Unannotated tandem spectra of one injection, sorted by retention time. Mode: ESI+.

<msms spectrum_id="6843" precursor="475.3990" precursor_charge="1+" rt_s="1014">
<mz>63.0453 64.9773 108.1365 155.0196 171.0136</mz>
<int>230 294 306 290 1000</int>
</msms>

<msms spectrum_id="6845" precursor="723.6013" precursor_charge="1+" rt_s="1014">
<mz>251.8538 260.0997 262.0012 372.1429 557.8734 641.0009 723.6017</mz>
<int>92 98 99 118 102 107 1000</int>
</msms>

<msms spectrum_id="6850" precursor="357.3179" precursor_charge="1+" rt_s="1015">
<mz>57.0697 61.0104 75.0262 77.0052 79.0208 93.0366 95.0157 105.0364 113.0259 117.0728 131.0882 226.8957 228.0737 348.9693</mz>
<int>31 71 37 198 50 44 1000 79 33 69 67 31 32 31</int>
</msms>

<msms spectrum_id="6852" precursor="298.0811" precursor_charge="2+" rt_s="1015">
<mz>267.9998 282.0504 284.0305 300.0615</mz>
<int>36 112 179 1000</int>
</msms>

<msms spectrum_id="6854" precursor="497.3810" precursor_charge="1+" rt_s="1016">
<mz>143.8678 404.9208 484.6812 497.3807</mz>
<int>398 401 568 1000</int>
</msms>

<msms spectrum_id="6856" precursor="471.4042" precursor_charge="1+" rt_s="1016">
<mz>91.9977 123.0410 151.0237 151.8401 153.0043 153.0395 167.0187 169.0343 171.0143 185.0293 193.1524 219.1215 235.1178 237.1330 253.1296 271.1303 272.7153 405.3196</mz>
<int>84 55 207 51 54 391 465 676 51 1000 47 46 86 477 46 47 62 173</int>
</msms>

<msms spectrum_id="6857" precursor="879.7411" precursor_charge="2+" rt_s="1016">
<mz>144.0102 184.0727 195.1161 205.5248 272.9004 285.0088 299.0587 352.8074 355.0687 356.0667 359.0247 394.9895 879.7390</mz>
<int>91 945 91 109 101 191 172 120 264 141 208 153 1000</int>
</msms>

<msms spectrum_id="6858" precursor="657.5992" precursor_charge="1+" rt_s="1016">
<mz>75.9395 105.0697 318.9179 358.3091 384.3232 401.3513</mz>
<int>166 668 235 1000 280 313</int>
</msms>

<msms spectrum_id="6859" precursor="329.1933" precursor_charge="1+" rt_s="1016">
<mz>96.1275 98.9840 121.9684 123.0412 129.0185 137.0584 174.9908 181.0828 183.0631 197.0777 211.2218 255.1195 313.3134 329.1931</mz>
<int>61 1000 63 124 78 60 64 83 109 139 68 119 78 129</int>
</msms>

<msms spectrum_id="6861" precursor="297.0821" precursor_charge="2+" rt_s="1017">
<mz>91.0572 266.9985 281.0503 283.0297 299.0609</mz>
<int>33 32 96 198 1000</int>
</msms>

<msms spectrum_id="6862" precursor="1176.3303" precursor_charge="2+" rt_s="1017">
<mz>167.0551 223.0630 225.0424 268.9775 285.0081 286.0093 287.0079 299.0603 300.0623 301.0584 342.9942 355.0689 356.0702 357.0670 359.0270 360.0286 361.0247 429.0868</mz>
<int>157 166 410 186 916 219 136 922 326 131 112 1000 317 216 911 284 161 140</int>
</msms>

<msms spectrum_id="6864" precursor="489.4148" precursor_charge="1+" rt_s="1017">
<mz>53.9400 90.0765 91.9913 115.1334</mz>
<int>649 740 1000 848</int>
</msms>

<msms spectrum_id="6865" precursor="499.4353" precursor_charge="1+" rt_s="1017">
<mz>153.0028 155.0186 171.0135 221.1021 223.1170 239.1124 391.3036 475.4005</mz>
<int>166 182 1000 37 44 123 62 99</int>
</msms>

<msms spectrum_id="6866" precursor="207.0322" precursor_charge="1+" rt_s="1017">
<mz>60.0556 76.0758 82.0464 119.0854 207.0319</mz>
<int>1000 311 338 502 662</int>
</msms>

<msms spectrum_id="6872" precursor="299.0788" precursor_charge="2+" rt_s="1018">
<mz>283.0481 285.0272 301.0586</mz>
<int>100 207 1000</int>
</msms>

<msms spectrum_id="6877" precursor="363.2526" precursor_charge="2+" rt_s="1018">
<mz>57.0700 149.0231</mz>
<int>857 1000</int>
</msms>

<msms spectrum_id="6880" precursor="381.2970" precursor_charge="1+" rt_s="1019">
<mz>50.9243 69.0700 182.2194 209.2127 372.2141 381.2928</mz>
<int>151 236 250 212 281 1000</int>
</msms>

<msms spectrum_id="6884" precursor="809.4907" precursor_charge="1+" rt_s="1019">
<mz>89.0496 91.9914 97.9691 249.9552</mz>
<int>485 1000 369 421</int>
</msms>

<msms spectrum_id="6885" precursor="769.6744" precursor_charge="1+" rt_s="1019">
<mz>91.9915 109.1016 183.1949 197.0111 198.9909 213.0065 214.9854 215.0039 229.0005 247.0120 247.9794 316.7543 341.8399 359.0476 769.6687</mz>
<int>119 107 100 208 248 365 509 111 1000 146 137 124 122 124 215</int>
</msms>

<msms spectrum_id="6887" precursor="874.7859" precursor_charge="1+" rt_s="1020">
<mz>81.0698 103.8621 174.0192 184.0734 291.3160 503.8211 505.6557 597.4513</mz>
<int>163 128 151 1000 135 175 163 190</int>
</msms>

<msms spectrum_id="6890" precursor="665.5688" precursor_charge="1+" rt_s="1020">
<mz>51.0120 54.0837 100.1119 187.9041 233.9207 366.3754 381.3825 383.3987 556.2115 647.6415 665.5709</mz>
<int>139 152 694 162 184 249 910 1000 180 652 384</int>
</msms>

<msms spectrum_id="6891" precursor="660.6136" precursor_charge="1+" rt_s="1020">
<mz>153.0032 155.0189 159.0036 169.8043 171.0137 212.0598 391.3044 407.2994 440.1900 643.5856</mz>
<int>184 178 35 32 1000 34 265 53 32 222</int>
</msms>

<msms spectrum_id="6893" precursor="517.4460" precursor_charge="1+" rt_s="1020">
<mz>80.9478 108.8479 120.0696 414.9676 433.4190 447.1391</mz>
<int>1000 903 868 897 948 860</int>
</msms>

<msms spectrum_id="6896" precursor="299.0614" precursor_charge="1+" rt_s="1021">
<mz>60.0053 73.0467 83.0854 91.0573 121.1330 135.0023 211.0924 227.0406 267.0178 268.9963 281.0591 283.0475 285.0276 299.0605</mz>
<int>42 68 51 117 55 80 81 104 120 174 74 510 1000 200</int>
</msms>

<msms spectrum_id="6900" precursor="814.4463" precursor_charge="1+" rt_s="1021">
<mz>198.1132 272.8152 318.8729 391.9064 535.1210 688.7484 787.0618</mz>
<int>652 1000 894 721 801 719 858</int>
</msms>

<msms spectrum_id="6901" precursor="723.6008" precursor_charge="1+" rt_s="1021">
<mz>54.0691 67.0924 144.1400 429.5113 462.1125 713.6916 723.5955</mz>
<int>84 84 104 98 116 113 1000</int>
</msms>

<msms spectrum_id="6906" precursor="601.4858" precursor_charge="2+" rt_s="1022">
<mz>69.0697 71.0855 81.0697 95.0855 109.1008 155.1437 197.0112 213.0055 214.9857 229.0011 232.9952 247.0116 281.1057 354.7719 384.3165 412.3477 601.4793 618.3149</mz>
<int>146 121 234 290 144 122 267 319 445 1000 150 229 153 116 169 151 527 120</int>
</msms>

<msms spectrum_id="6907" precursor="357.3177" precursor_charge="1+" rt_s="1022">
<mz>61.0104 77.0051 79.0208 93.0365 95.0157 105.0363 113.0264 117.0728 131.0885</mz>
<int>66 189 53 49 1000 52 45 45 36</int>
</msms>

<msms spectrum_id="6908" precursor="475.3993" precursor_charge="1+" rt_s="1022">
<mz>53.9919 64.9773 89.0382 137.1667 171.0137 173.2231 194.9666 257.2333 306.7838 335.9351</mz>
<int>145 155 151 197 1000 172 152 157 153 175</int>
</msms>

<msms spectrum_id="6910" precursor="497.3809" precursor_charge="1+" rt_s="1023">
<mz>298.9411 327.3182 432.9131 497.3797</mz>
<int>448 409 505 1000</int>
</msms>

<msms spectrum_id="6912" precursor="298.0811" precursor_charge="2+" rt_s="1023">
<mz>267.9969 282.0507 284.0301 300.0613</mz>
<int>31 97 191 1000</int>
</msms>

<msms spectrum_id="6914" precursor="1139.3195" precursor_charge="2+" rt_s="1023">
<mz>225.0420 268.9767 285.0095 287.0066 299.0611 300.0621 355.0693 356.0713 357.0652 359.0267 361.0247 527.0182 541.6962 898.8430 1087.3643 1088.3933 1221.4546 1746.0209</mz>
<int>242 172 907 157 930 166 912 292 267 1000 246 163 166 187 184 183 188 204</int>
</msms>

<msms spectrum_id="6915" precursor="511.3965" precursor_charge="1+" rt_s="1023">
<mz>50.9825 53.9464 106.9197 140.9699 469.6733 511.3923</mz>
<int>596 563 772 673 835 1000</int>
</msms>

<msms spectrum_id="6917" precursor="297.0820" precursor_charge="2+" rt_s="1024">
<mz>266.9982 281.0502 283.0297 299.0608</mz>
<int>37 86 189 1000</int>
</msms>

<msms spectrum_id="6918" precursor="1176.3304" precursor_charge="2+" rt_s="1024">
<mz>167.0548 223.0631 225.0423 285.0088 286.0090 299.0608 300.0602 355.0692 356.0698 357.0681 359.0280 360.0277 361.0232 371.0999 429.0857 1070.2529 1088.4213 1744.5914</mz>
<int>169 154 298 936 286 838 293 1000 367 290 941 262 144 146 207 162 141 160</int>
</msms>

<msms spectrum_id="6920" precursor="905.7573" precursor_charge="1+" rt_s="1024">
<mz>91.9914 184.0728 553.6462 617.2468 629.9536</mz>
<int>74 1000 89 88 94</int>
</msms>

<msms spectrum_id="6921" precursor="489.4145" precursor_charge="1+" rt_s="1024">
<mz>57.0698 461.4046 483.3535 489.4139</mz>
<int>712 969 1000 987</int>
</msms>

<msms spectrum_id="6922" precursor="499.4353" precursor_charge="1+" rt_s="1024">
<mz>137.0082 153.0027 155.0186 171.0135 223.1170 239.1117 391.3049 475.3979</mz>
<int>41 162 207 1000 51 155 85 110</int>
</msms>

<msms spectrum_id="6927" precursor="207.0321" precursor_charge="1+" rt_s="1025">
<mz>60.0556 64.9772 69.0697 84.0160 85.0389 143.8130 150.9233 161.0955 207.0323</mz>
<int>850 431 330 293 290 316 318 312 1000</int>
</msms>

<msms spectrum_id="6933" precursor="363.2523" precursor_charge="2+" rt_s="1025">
<mz>57.0700 149.0230</mz>
<int>927 1000</int>
</msms>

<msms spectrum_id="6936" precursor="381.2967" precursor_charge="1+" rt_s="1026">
<mz>137.9469 143.8648 199.1479 201.0804 230.1064 256.1702 381.2957</mz>
<int>194 265 225 239 208 239 1000</int>
</msms>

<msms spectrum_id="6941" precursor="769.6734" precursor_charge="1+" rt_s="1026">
<mz>117.8829 128.1333 173.8929 197.0122 213.0052 214.9857 229.0008 232.9950 309.2406 423.7741 674.4335 761.1328 769.6678</mz>
<int>110 107 117 139 307 384 1000 169 129 141 137 129 194</int>
</msms>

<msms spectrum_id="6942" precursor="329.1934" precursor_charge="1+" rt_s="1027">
<mz>98.9840 123.0419 173.9247 183.0631 197.0782 219.2589 255.1194 295.0002</mz>
<int>1000 126 67 60 88 62 66 63</int>
</msms>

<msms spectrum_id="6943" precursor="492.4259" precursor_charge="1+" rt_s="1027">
<mz>138.0038 153.0031 155.0188 171.0136 221.1018 223.1182 239.1124 272.7860 285.7610 350.2528 391.3041 462.8083 475.3974 484.6568</mz>
<int>82 231 202 1000 99 113 192 79 86 73 239 76 579 74</int>
</msms>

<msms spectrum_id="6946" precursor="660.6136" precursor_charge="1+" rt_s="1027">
<mz>71.0701 79.0145 91.9909 137.0074 153.0027 155.0184 171.0135 284.0289 286.9860 287.1929 323.6585 389.2944 391.3042 407.2992 643.5874 657.2386</mz>
<int>35 42 37 44 232 191 1000 42 41 39 43 41 387 69 271 59</int>
</msms>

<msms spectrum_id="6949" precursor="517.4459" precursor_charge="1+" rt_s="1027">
<mz>89.9889 179.0549 208.1413 242.8827 435.0092</mz>
<int>818 733 852 934 1000</int>
</msms>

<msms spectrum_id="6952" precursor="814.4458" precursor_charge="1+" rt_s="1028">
<mz>76.9510 86.0959 181.1659 305.2874 321.8600 449.8143 469.8298 757.5873 814.4557</mz>
<int>676 755 710 872 898 912 779 1000 990</int>
</msms>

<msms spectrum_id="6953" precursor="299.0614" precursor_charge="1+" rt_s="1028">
<mz>62.9817 73.0468 91.0573 112.0700 144.1206 226.0430 227.0396 239.0246 268.9961 281.0623 283.0489 285.0270 299.0632</mz>
<int>74 65 129 55 62 56 102 67 171 88 529 1000 398</int>
</msms>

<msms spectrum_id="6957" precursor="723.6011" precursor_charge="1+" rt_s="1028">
<mz>52.9124 66.0681 79.9128 121.0785 243.3043 483.2137 723.5971</mz>
<int>93 97 112 108 136 144 1000</int>
</msms>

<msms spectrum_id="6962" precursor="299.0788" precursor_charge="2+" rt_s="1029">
<mz>268.9951 283.0476 285.0272 301.0587</mz>
<int>36 98 182 1000</int>
</msms>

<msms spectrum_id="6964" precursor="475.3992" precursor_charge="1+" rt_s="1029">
<mz>53.9367 64.9774 84.9451 142.0893 153.0033 160.0076 171.0137 172.9927 228.9829 266.9883 349.4200 430.8044</mz>
<int>205 372 211 276 291 250 1000 316 283 260 265 253</int>
</msms>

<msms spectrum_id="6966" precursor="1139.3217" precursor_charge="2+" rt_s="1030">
<mz>167.0552 223.0630 225.0425 268.9774 285.0091 286.0089 287.0065 299.0605 300.0614 301.0593 303.0204 355.0683 356.0698 357.0667 359.0278 360.0280 361.0252 429.0861</mz>
<int>143 139 291 172 715 164 129 790 245 168 91 1000 308 239 827 340 203 169</int>
</msms>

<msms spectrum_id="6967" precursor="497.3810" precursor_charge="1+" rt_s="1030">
<mz>57.0376 111.8457 229.0948 229.1928 320.9920 497.3835</mz>
<int>509 576 609 535 577 1000</int>
</msms>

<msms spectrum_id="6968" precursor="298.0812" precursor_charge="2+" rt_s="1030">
<mz>267.9976 282.0506 284.0302 300.0616</mz>
<int>34 108 178 1000</int>
</msms>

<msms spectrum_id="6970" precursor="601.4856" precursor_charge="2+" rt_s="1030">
<mz>57.0701 67.0543 71.0854 81.0696 89.4403 95.0853 118.7846 175.4186 197.0111 198.9901 213.0057 214.9853 229.0009 267.0889 281.1056 384.3189 412.3508 601.4863</mz>
<int>275 150 134 191 140 138 130 134 296 140 430 389 1000 164 199 137 311 262</int>
</msms>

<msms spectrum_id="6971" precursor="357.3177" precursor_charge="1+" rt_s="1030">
<mz>61.0106 75.0259 77.0051 79.0207 93.0366 95.0157 105.0366 117.0729 123.0413 131.0888 209.0779</mz>
<int>69 34 170 53 40 1000 94 48 33 40 49</int>
</msms>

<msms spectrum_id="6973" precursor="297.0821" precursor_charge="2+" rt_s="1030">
<mz>281.0500 283.0296 299.0609</mz>
<int>85 186 1000</int>
</msms>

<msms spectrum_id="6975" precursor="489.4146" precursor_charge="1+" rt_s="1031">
<mz>79.9188 101.0940 183.1437 199.8298 245.0360 334.0322 336.0137 486.8040</mz>
<int>639 700 768 771 773 850 927 1000</int>
</msms>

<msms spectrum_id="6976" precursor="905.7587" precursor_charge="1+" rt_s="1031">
<mz>64.9632 86.0961 184.0732 247.1008 327.2114</mz>
<int>58 136 1000 70 90</int>
</msms>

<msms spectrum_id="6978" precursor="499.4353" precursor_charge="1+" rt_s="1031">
<mz>153.0030 155.0184 171.0136 221.1006 223.1174 239.1128 391.3045 475.3973</mz>
<int>178 186 1000 53 88 197 99 106</int>
</msms>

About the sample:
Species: Homo sapiens
Instrument: Thermo Q Exactive Orbitrap
Run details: material: lung cancer cells; method: reversed phase C18, positive mode; genotype: wild type; time: 24 hours; strain: A549; chromatography: Reversed phase; Phenomenex Kinetex C18 (150 x 2.1mm,2.6um)
Title: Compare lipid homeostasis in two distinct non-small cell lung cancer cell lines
